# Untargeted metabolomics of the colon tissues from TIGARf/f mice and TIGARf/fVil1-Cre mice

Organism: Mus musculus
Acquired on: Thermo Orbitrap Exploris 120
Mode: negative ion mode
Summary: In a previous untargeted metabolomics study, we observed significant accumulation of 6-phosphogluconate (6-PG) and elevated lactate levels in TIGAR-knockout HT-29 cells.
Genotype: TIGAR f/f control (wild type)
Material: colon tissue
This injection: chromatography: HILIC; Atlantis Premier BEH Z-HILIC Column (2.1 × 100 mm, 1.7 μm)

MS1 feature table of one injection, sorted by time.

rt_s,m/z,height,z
32,496.3042,6.3e5,-
32,359.1892,3.5e6,-
32,597.3049,2.0e6,1
32,443.1707,9.6e5,-
32,359.2699,9.5e5,-
32,586.3360,8.2e5,-
32,387.2384,7.7e5,-
32,668.3233,5.1e5,-
32,549.3801,3.9e5,-
32,93.0346,2.7e6,-
32,79.9573,8.4e5,-
32,556.3257,5.0e5,-
32,641.4634,4.3e5,-
32,607.3817,3.3e5,-
32,171.1027,1.3e6,-
32,572.2915,6.1e5,-
32,598.3723,4.4e5,-
32,241.2173,3.5e5,-
33,636.3492,2.2e6,-
33,1049.6779,7.3e5,-
33,539.3362,6.2e5,-
33,255.1238,5.8e5,-
33,456.2714,4.1e5,-
33,309.2799,3.5e5,-
33,389.2541,3.6e5,-
33,474.2851,4.6e5,-
33,112.0517,7.3e5,-
33,554.3745,6.7e5,-
33,115.0401,3.8e5,-
34,123.9021,4.4e5,-
34,228.1605,4.2e5,-
34,230.9969,3.0e6,1
34,141.0169,2.1e6,-
34,189.9857,1.3e6,-
34,151.0401,7.5e5,-
35,79.9573,1.4e6,-
35,125.0357,5.1e5,-
35,112.9856,1.7e6,-
36,146.9659,4.8e5,-
36,95.0251,1.2e6,-
36,204.9812,6.3e5,-
36,168.9893,2.4e6,-
36,241.0830,7.9e5,-
36,273.1708,3.6e5,-
37,256.9761,4.4e5,-
37,816.5759,3.4e5,1
37,277.1480,4.1e5,-
37,168.9893,2.1e6,-
37,159.1027,5.0e5,-
37,260.0235,3.4e5,-
38,146.9660,1.1e6,-
39,337.0388,3.7e5,-
39,146.9660,1.4e6,-
39,174.0230,8.8e5,-
40,369.2277,2.6e6,1
40,188.0387,1.8e6,-
40,509.3117,4.3e5,1
40,168.9894,2.2e6,-
40,248.9733,3.4e5,-
40,114.9363,3.3e5,-
41,146.9660,1.5e6,-
41,432.2236,3.6e5,1
41,137.0244,2.3e6,-
41,476.2627,5.8e5,-
42,129.0194,4.2e5,-
42,73.0295,5.7e5,-
42,93.0346,6.9e5,-
42,173.9866,4.0e5,-
43,274.0391,4.0e5,-
43,221.0060,3.3e5,-
44,115.0765,1.0e6,1
44,141.0170,1.8e6,-
45,146.9660,1.8e6,-
46,101.0608,1.0e6,1
46,261.0074,5.4e5,-
46,138.0561,6.7e5,-
46,182.0459,3.5e6,-
47,606.3526,2.5e6,1
47,281.1395,8.7e5,1
47,193.0230,3.7e5,-
47,112.0170,3.5e5,-
47,188.0022,7.0e5,-
47,217.0354,6.3e5,-
47,634.3840,4.5e5,1
47,245.0125,1.5e6,1
47,245.0292,1.3e6,1
47,473.2814,3.3e5,1
48,129.0557,3.0e6,1
48,195.9976,4.8e5,-
48,146.9660,1.8e6,-
48,259.0459,1.6e6,-
48,171.1027,7.0e5,-
48,116.9286,5.1e5,-
48,216.9812,3.3e5,-
48,112.0170,5.0e5,-
49,79.9573,7.3e5,-
49,126.9050,4.1e5,-
49,101.0608,9.6e5,-
49,108.0455,3.7e5,-
49,272.9800,3.9e5,-
